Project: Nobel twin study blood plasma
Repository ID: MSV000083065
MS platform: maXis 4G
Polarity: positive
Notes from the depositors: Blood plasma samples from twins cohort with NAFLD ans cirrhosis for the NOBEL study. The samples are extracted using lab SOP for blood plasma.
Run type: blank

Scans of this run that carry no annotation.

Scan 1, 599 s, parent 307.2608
Ion m/z	Rel. Int. [%]
307.264	100
305.250	14
282.852	9
273.181	6
268.848	5
258.866	13
249.095	9
239.118	6
232.032	9
226.038	9
220.891	6
218.194	5
210.973	6
205.063	9
204.882	5
195.876	10
191.927	8
184.882	6
178.962	8
133.931	10
132.989	10
82.945	7

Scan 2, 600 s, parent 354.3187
Ion m/z	Rel. Int. [%]
354.320	28
352.265	5
351.836	5
351.315	6
349.314	14
339.239	4
332.307	13
331.303	100
318.128	5
314.298	8
313.295	38
292.072	4
290.951	4
265.140	4
263.160	6
261.903	6
246.900	5
239.891	5
230.143	8
192.073	5
179.062	6
159.115	4
153.095	6
147.085	8
147.049	5
135.072	5
132.086	4
131.091	26
113.078	8
101.041	6
99.062	4
97.047	8
95.083	4
95.021	12
83.085	5
77.006	9

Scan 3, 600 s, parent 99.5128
Ion m/z	Rel. Int. [%]
98.008	23
97.010	100
96.011	14
89.002	14
88.005	40
87.007	15
82.996	7
78.999	5

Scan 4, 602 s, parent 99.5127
Ion m/z	Rel. Int. [%]
98.007	26
97.100	7
97.010	100
96.009	34
93.002	8
88.004	57
87.004	13
83.996	3
82.988	8
80.002	9
79.001	19

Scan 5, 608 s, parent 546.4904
Ion m/z	Rel. Int. [%]
546.486	100
529.427	13
523.429	12
501.992	13
480.972	14
475.298	12
439.107	13
431.295	13
409.345	15
378.795	12
376.916	16
354.332	17
331.303	14
329.733	11
285.819	11
279.224	16
267.117	12
259.123	14
249.142	12
243.101	12
239.038	11
230.889	11
228.930	11
221.121	13
219.980	14
207.895	12
192.975	24
176.941	13
165.889	15
156.893	14
151.978	12
145.108	16
144.018	12
133.100	17
129.055	13
119.955	11

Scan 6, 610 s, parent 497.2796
Ion m/z	Rel. Int. [%]
497.283	100
481.341	11
478.326	11
461.796	11
451.445	11
442.209	14
431.812	13
429.244	11
404.934	17
385.161	18
384.840	12
369.285	17
351.834	16
319.143	12
283.171	12
280.159	11
263.044	11
253.052	14
250.226	14
240.945	13
239.918	12
232.942	14
232.869	15
223.103	15
213.010	14
210.951	18
193.121	12
179.917	11
162.973	11
132.964	11
123.046	10
114.952	13
99.080	11
95.050	13
89.065	20
86.098	16

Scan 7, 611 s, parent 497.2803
Ion m/z	Rel. Int. [%]
495.236	61
477.976	50
477.296	64
441.223	47
415.255	42
393.750	50
369.269	56
365.076	55
364.178	42
362.272	47
360.212	45
347.099	56
339.194	53
311.054	75
301.910	52
295.044	47
293.192	75
291.188	77
273.934	41
258.052	66
238.932	42
237.107	78
204.961	66
181.090	73
179.103	64
177.113	45
177.088	77
167.147	47
158.929	100
153.006	39
150.968	44
143.012	45
95.047	61
93.071	59
83.086	47
82.946	48

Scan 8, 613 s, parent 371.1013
Ion m/z	Rel. Int. [%]
369.186	6
368.799	22
368.421	9
362.692	7
359.292	8
355.073	9
349.316	15
338.818	5
337.173	6
332.313	10
331.304	100
331.257	6
326.217	6
325.829	11
321.286	7
314.298	7
290.941	9
284.814	6
275.090	8
274.976	6
268.981	5
267.246	6
265.256	6
237.113	8
225.030	6
224.096	7
196.976	6
150.980	9
147.085	6
121.068	7
117.039	11
113.078	12
110.072	7
95.017	20
83.088	7
77.006	21

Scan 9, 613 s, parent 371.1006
Ion m/z	Rel. Int. [%]
369.262	12
368.287	14
360.433	7
357.067	16
355.068	9
349.315	30
340.083	6
332.301	21
331.303	100
331.194	7
331.038	6
325.190	13
322.354	8
310.802	6
285.014	12
269.969	6
213.108	6
196.040	6
179.073	7
156.091	9
132.101	6
131.089	7
129.939	8
129.053	6
120.055	8
119.052	12
113.077	10
110.073	9
103.058	12
99.048	11
97.103	10
95.012	16
79.053	8
77.005	15
76.026	9
75.029	7

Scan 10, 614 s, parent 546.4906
Ion m/z	Rel. Int. [%]
546.493	100
526.417	9
524.408	8
522.948	11
510.445	10
506.435	8
502.787	15
495.123	10
475.291	9
468.186	9
462.787	8
442.944	11
403.363	16
399.715	14
376.779	10
369.229	10
369.167	13
363.168	10
359.889	8
343.842	8
341.840	11
341.159	12
322.920	9
298.917	11
246.920	9
244.079	11
227.877	9
221.973	9
207.102	8
207.055	8
193.915	10
190.984	16
176.936	9
161.122	11
143.881	11
133.100	8

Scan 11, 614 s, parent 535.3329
Ion m/z	Rel. Int. [%]
515.436	7
498.279	11
497.284	37
494.772	8
477.308	12
476.302	31
475.299	100
468.799	7
465.372	6
441.219	16
429.090	6
421.197	7
420.240	24
419.234	54
383.166	6
371.099	10
369.271	9
364.222	9
364.175	20
363.177	50
359.277	14
332.759	7
307.108	35
285.021	7
282.054	6
266.997	7
265.011	6
252.047	9
251.046	50
225.047	7
224.066	6
207.037	7
183.068	6
148.125	9
115.074	9
89.060	9

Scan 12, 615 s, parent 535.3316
Ion m/z	Rel. Int. [%]
533.245	9
516.423	9
497.281	42
476.298	43
475.297	91
474.016	11
470.812	9
441.179	10
420.245	15
419.244	30
373.095	11
371.101	19
364.184	19
363.417	9
363.175	75
355.073	17
311.265	9
307.108	58
286.027	12
285.011	12
270.937	9
264.267	10
262.840	10
253.249	9
251.047	100
240.859	9
233.079	9
226.210	10
225.035	11
221.928	10
175.018	19
165.120	9
147.120	9
121.070	8
119.085	10
115.967	9

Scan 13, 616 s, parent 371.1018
Ion m/z	Rel. Int. [%]
369.220	12
368.788	6
364.949	6
355.068	18
350.799	9
349.317	45
341.275	11
332.304	9
331.303	100
326.818	10
313.287	16
297.130	8
295.283	8
287.802	6
286.941	7
241.172	7
240.950	7
235.249	8
221.078	6
189.979	7
189.127	9
167.055	9
157.160	6
131.090	15
121.065	9
120.027	7
119.014	7
99.063	26
99.043	7
95.884	7
95.017	17
93.036	8
83.087	7
79.020	7
77.007	7
75.025	9

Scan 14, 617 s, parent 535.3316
Ion m/z	Rel. Int. [%]
533.346	9
531.238	8
497.283	57
477.291	17
476.301	26
475.298	100
471.060	9
469.086	8
437.250	11
420.255	9
419.240	59
381.190	8
376.976	10
371.104	11
364.172	11
363.171	48
359.777	9
356.064	9
331.110	8
327.893	9
310.191	9
308.117	8
307.109	38
300.062	12
299.059	18
281.057	11
279.851	8
260.953	8
251.163	9
251.046	82
219.878	11
198.092	8
181.083	8
157.086	9
141.160	8
101.059	11

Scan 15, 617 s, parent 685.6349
Ion m/z	Rel. Int. [%]
685.632	59
683.329	12
644.624	14
643.620	23
643.585	30
623.063	13
597.954	13
548.218	13
438.130	12
385.275	31
368.989	16
355.275	31
354.290	19
353.282	100
345.294	14
338.050	14
323.271	15
323.249	14
307.978	17
229.041	18
228.108	17
214.912	14
205.849	12
203.096	15
184.073	14
179.000	12
171.013	44
155.998	15
152.986	16
139.074	16
137.023	14
134.990	13
121.019	34
120.978	17
119.999	16
113.931	13

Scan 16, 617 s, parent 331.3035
Ion m/z	Rel. Int. [%]
331.303	100
329.155	15
315.311	8
315.285	7
314.300	8
313.290	30
309.866	8
296.284	10
295.291	7
268.269	10
267.258	8
265.248	10
253.300	8
211.085	11
195.875	9
184.069	10
180.871	9
174.954	9
165.102	9
162.904	13
139.150	11
139.062	8
136.083	10
135.082	22
131.091	19
127.094	13
118.077	18
117.075	26
114.080	10
107.055	14
103.057	8
99.064	9
97.019	12
85.045	11
77.007	10
75.027	24

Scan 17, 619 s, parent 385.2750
Ion m/z	Rel. Int. [%]
385.281	43
383.284	36
369.279	9
368.330	9
367.279	10
365.320	10
360.304	14
331.232	10
283.261	6
269.152	11
257.112	15
245.869	15
244.980	13
237.113	10
236.919	6
236.731	9
227.061	14
225.046	9
213.109	10
209.014	11
208.963	6
197.079	18
184.043	11
165.974	16
163.117	10
159.054	12
156.061	15
144.010	13
143.013	100
137.059	15
135.043	6
107.082	14
103.850	10
100.083	18
95.047	15
93.035	13

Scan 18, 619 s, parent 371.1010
Ion m/z	Rel. Int. [%]
356.078	11
355.070	23
354.312	10
349.312	34
332.296	8
331.307	100
313.293	31
311.307	8
299.067	9
285.022	9
267.007	9
256.156	9
231.142	8
221.153	9
195.089	9
183.095	9
177.152	9
155.068	10
145.103	10
132.980	9
131.089	21
121.958	9
121.100	12
119.056	8
117.077	13
113.080	12
111.120	12
101.042	8
99.062	12
97.062	13
95.017	25
93.037	9
91.056	8
85.104	21
77.004	26
75.041	8

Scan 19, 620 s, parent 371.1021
Ion m/z	Rel. Int. [%]
369.275	5
368.296	13
356.943	7
355.084	9
355.070	7
332.307	22
331.303	100
317.265	6
317.128	5
313.287	14
313.205	5
289.254	5
285.006	5
278.969	6
277.285	7
253.283	5
239.215	6
229.819	5
221.227	7
212.916	7
211.099	8
184.098	7
161.131	6
145.105	5
131.122	5
123.039	6
109.102	14
103.057	5
101.036	6
99.062	6
97.016	8
96.021	5
95.017	13
91.056	5
77.005	18
75.024	14

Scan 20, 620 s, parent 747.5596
Ion m/z	Rel. Int. [%]
744.581	15
744.409	13
729.722	15
695.348	11
689.978	17
643.578	15
614.100	14
587.440	13
545.184	16
466.719	12
435.490	17
413.279	20
400.892	15
389.046	23
388.292	12
386.275	39
385.271	100
383.211	13
366.805	11
350.166	17
299.059	11
286.820	19
213.088	21
199.080	14
195.095	15
191.024	13
185.000	15
184.074	59
180.915	12
178.992	17
171.111	12
151.074	14
143.014	18
125.000	24
113.059	12
97.063	14

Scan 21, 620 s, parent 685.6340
Ion m/z	Rel. Int. [%]
685.641	22
683.479	9
651.970	9
649.396	11
644.587	13
643.589	32
609.777	8
506.409	9
505.565	8
476.738	11
450.271	7
445.193	7
430.083	7
429.111	14
415.108	8
391.300	10
387.162	9
386.289	8
353.285	100
332.218	7
322.173	8
302.669	11
284.816	9
266.879	10
266.257	7
260.166	8
225.929	9
216.979	8
216.888	10
184.074	8
172.016	13
171.016	9
158.936	9
153.002	14
151.023	10
121.015	15

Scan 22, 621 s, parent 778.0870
Ion m/z	Rel. Int. [%]
778.085	12
774.580	12
756.561	37
738.479	13
737.075	23
737.041	13
736.022	30
718.086	16
693.994	97
685.589	10
534.268	14
500.991	12
449.959	11
429.071	11
359.008	12
357.953	23
342.029	15
320.931	11
299.060	19
285.015	15
281.063	13
266.992	11
242.195	11
225.930	17
218.864	10
217.122	10
185.074	10
184.952	11
184.074	100
169.015	10
163.078	11
149.045	11
134.084	11
125.002	16
113.130	14
111.005	11

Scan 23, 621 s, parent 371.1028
Ion m/z	Rel. Int. [%]
369.264	6
369.190	6
368.293	4
355.076	13
354.323	4
349.311	9
340.807	4
334.289	4
332.304	11
331.305	100
309.098	4
290.805	5
287.013	5
286.005	4
285.016	7
253.896	4
229.192	4
209.075	4
192.980	5
179.181	4
155.183	4
139.119	4
137.042	4
131.090	10
119.050	4
113.077	5
111.063	4
101.042	4
99.063	10
97.055	4
96.091	5
95.016	14
91.052	4
91.010	5
77.005	17
75.028	12

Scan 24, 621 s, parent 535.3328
Ion m/z	Rel. Int. [%]
533.255	12
499.981	15
498.290	14
498.250	11
497.282	55
476.303	32
475.293	56
462.282	10
420.256	16
419.241	28
384.179	12
382.187	14
381.175	11
371.107	30
371.043	12
363.176	100
359.772	11
359.414	11
357.227	10
355.073	12
344.994	11
312.093	11
307.107	35
303.019	10
300.049	12
299.065	18
268.975	17
251.130	12
251.048	78
225.047	14
223.062	15
215.135	9
197.078	13
193.004	11
123.082	11
80.950	11

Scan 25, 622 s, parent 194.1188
Ion m/z	Rel. Int. [%]
194.121	100
190.986	11
177.015	15
170.983	11
170.945	5
154.969	9
154.930	10
152.941	8
151.098	5
149.963	12
135.046	8
133.962	11
131.971	9
131.943	6
119.084	10
101.943	6
100.976	12

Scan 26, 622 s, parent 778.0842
Ion m/z	Rel. Int. [%]
778.092	12
757.547	22
756.575	13
737.061	13
737.002	11
736.036	43
714.893	9
694.994	25
693.990	90
679.266	12
524.894	11
476.299	12
450.978	9
448.742	10
447.295	9
445.122	9
434.937	9
388.676	9
374.079	12
348.011	9
317.939	13
315.945	15
304.977	10
300.062	10
283.037	10
279.714	10
266.016	13
236.970	9
233.977	9
233.196	9
225.041	17
184.075	100
159.977	13
137.055	12
123.047	9
107.089	10

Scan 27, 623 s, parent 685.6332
Ion m/z	Rel. Int. [%]
685.636	54
669.941	10
644.568	12
643.582	19
524.913	10
524.219	13
519.262	8
516.435	8
485.367	9
453.811	9
446.895	11
443.028	8
431.094	9
393.296	9
391.306	25
355.280	15
355.138	9
354.291	14
353.287	100
344.260	8
321.205	8
291.697	8
248.001	9
220.170	12
205.052	9
172.015	9
171.015	13
161.015	9
155.019	22
151.070	9
138.011	11
137.012	31
121.014	20
115.963	9
89.054	9
81.032	12

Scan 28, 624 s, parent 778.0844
Ion m/z	Rel. Int. [%]
775.661	14
774.638	10
758.576	14
757.563	20
756.540	20
736.037	13
735.986	10
695.004	30
693.984	50
653.550	11
649.664	11
577.521	14
577.444	10
544.956	12
513.719	10
481.824	13
449.961	18
432.686	13
393.180	10
389.937	19
373.107	11
371.097	12
365.153	10
355.295	10
355.072	10
325.197	10
313.263	10
299.063	27
297.125	11
266.927	10
246.922	10
234.943	11
184.073	100
181.144	10
128.114	11
125.004	27

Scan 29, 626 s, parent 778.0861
Ion m/z	Rel. Int. [%]
778.076	7
774.725	7
758.550	9
757.556	22
756.549	11
737.068	6
736.042	21
695.992	8
694.993	10
693.990	62
594.876	12
565.752	8
520.303	7
473.369	7
445.090	8
431.085	12
424.808	11
407.936	8
399.767	7
371.105	6
360.023	6
355.061	6
337.946	7
305.972	6
298.093	6
259.840	8
223.071	8
218.012	7
210.918	6
193.239	6
184.073	100
181.080	6
173.000	7
161.948	6
140.066	7
125.001	8

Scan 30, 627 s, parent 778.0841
Ion m/z	Rel. Int. [%]
774.603	6
757.555	11
756.581	8
756.541	9
736.036	28
710.184	5
693.992	100
579.979	5
542.967	6
467.014	4
449.963	5
447.259	4
434.300	8
429.952	8
424.254	5
409.951	6
389.234	5
374.390	5
360.247	5
359.028	7
328.970	4
317.937	9
299.078	7
260.775	6
239.122	5
237.106	5
235.986	5
223.120	5
204.982	4
201.959	4
186.079	5
185.078	11
184.072	26
175.990	5
133.087	5
109.064	6

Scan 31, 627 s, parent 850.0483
Ion m/z	Rel. Int. [%]
850.052	12
847.667	2
810.030	3
809.014	12
808.000	100
765.967	2
675.978	7
655.982	4
646.313	2
614.904	2
563.970	4
543.964	4
516.434	2
468.919	2
454.887	2
439.221	2
435.146	2
413.226	2
385.165	2
291.030	3
286.958	2
277.960	2
248.917	3
245.932	3
243.938	2
223.068	3
221.960	2
202.102	2
193.999	2
184.076	9
183.952	2
175.991	2
166.926	4
155.006	2
137.095	2
123.082	6

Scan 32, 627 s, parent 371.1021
Ion m/z	Rel. Int. [%]
369.203	9
356.081	10
355.070	33
349.317	40
332.308	26
332.260	14
331.307	100
314.290	10
313.293	21
292.784	9
285.013	17
268.979	22
267.996	13
250.966	11
242.138	11
181.084	11
180.078	9
178.946	10
163.043	12
147.085	10
141.114	12
139.922	10
136.090	12
131.090	19
130.078	11
127.094	9
113.078	9
113.024	14
109.066	17
99.118	9
97.103	9
97.067	9
95.016	33
88.024	10
79.021	9
77.006	28

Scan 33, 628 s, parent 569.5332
Ion m/z	Rel. Int. [%]
569.536	100
567.339	19
566.349	21
566.289	12
538.771	11
536.994	24
528.984	13
527.981	17
496.370	16
493.345	18
479.339	12
466.728	13
460.355	14
415.040	14
409.093	13
403.074	11
377.200	15
364.854	15
351.879	15
313.932	11
301.229	13
299.799	13
284.298	14
274.884	12
268.132	16
237.120	14
235.136	10
229.922	12
217.039	11
185.010	13
167.996	11
167.063	10
131.090	16
118.084	12
117.038	33
96.019	11

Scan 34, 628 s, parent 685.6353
Ion m/z	Rel. Int. [%]
685.637	44
662.593	14
644.581	32
643.601	26
641.476	16
573.075	17
425.914	12
392.309	23
391.303	18
375.929	13
368.250	13
355.291	20
353.286	100
330.289	17
322.946	14
315.041	16
302.206	14
300.059	17
257.063	15
254.244	15
253.220	12
240.137	14
226.049	15
225.045	31
186.065	18
185.139	12
171.013	47
162.968	12
158.986	13
140.040	12
139.004	20
138.002	12
137.009	70
133.085	13
127.144	14
121.013	30

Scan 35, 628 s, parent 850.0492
Ion m/z	Rel. Int. [%]
850.048	19
845.689	3
810.005	8
809.008	18
807.998	100
807.882	3
756.260	2
675.982	9
655.964	2
559.006	2
543.964	4
501.021	3
468.753	3
393.906	2
355.063	3
341.926	3
338.932	4
333.243	2
328.974	3
324.925	2
319.943	3
299.925	4
275.978	3
250.907	3
245.937	7
236.961	3
235.985	2
232.922	4
227.926	2
225.925	2
212.912	3
184.073	6
175.986	5
161.130	2
119.090	2
80.949	2

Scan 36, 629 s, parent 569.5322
Ion m/z	Rel. Int. [%]
569.537	100
556.921	4
527.012	4
508.152	5
498.476	4
496.254	3
463.298	4
419.261	4
400.769	3
385.281	4
383.270	5
374.765	3
349.046	6
331.313	6
322.161	5
312.323	4
309.823	4
302.151	4
301.215	5
268.301	4
267.126	4
253.853	3
231.963	4
209.078	4
195.144	4
195.097	5
181.087	4
175.998	4
167.144	6
139.007	4
119.015	4
118.079	5
107.085	5
99.064	5
81.070	4
78.010	4

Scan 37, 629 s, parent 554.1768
Ion m/z	Rel. Int. [%]
552.342	17
545.971	15
537.999	41
537.504	56
537.004	16
533.422	15
529.984	16
529.499	19
529.054	15
528.996	44
528.496	19
528.007	35
481.987	18
477.548	19
471.979	14
470.860	14
407.251	21
372.101	18
371.104	100
355.076	53
323.252	15
322.711	18
305.263	17
300.074	20
299.058	22
281.052	29
256.927	15
234.963	16
227.041	25
225.043	23
224.062	22
223.065	60
207.032	30
182.097	17
180.109	15
135.974	16

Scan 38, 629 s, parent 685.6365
Ion m/z	Rel. Int. [%]
685.638	100
645.595	24
644.592	20
643.583	57
640.984	17
632.288	17
629.041	16
598.950	28
534.425	16
524.925	33
523.370	17
447.118	16
425.226	22
406.988	17
394.297	16
391.307	47
371.109	21
356.066	25
354.294	39
353.292	56
352.215	17
326.742	17
281.049	16
267.000	22
240.093	19
208.036	16
191.123	20
191.065	19
184.074	37
171.016	70
162.049	16
147.063	17
137.055	16
137.009	74
125.000	18
121.017	29

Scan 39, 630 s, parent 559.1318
Ion m/z	Rel. Int. [%]
559.134	100
557.294	14
556.424	10
536.673	7
514.026	9
480.132	9
467.261	13
433.497	12
431.379	9
409.051	8
394.988	8
387.023	11
372.091	13
356.880	9
355.082	13
337.102	8
332.301	12
329.124	9
302.094	8
301.205	13
285.000	10
284.879	8
281.034	9
261.052	7
258.908	14
247.933	10
227.039	9
225.066	27
225.042	11
223.127	9
223.063	8
198.862	11
177.095	14
161.062	14
149.106	13
138.932	7

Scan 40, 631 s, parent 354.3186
Ion m/z	Rel. Int. [%]
354.323	53
349.350	4
349.312	11
340.265	4
333.297	4
332.303	28
331.306	100
314.295	8
313.290	23
308.998	5
307.879	4
296.304	5
197.065	4
196.077	5
184.068	5
179.009	4
167.181	4
147.081	10
141.108	6
139.977	4
131.088	14
129.079	5
124.085	4
117.074	17
115.964	5
113.077	8
112.062	3
97.048	6
95.017	10
93.035	4
85.045	7
83.087	3
79.021	4
77.005	20
76.028	4
75.026	10
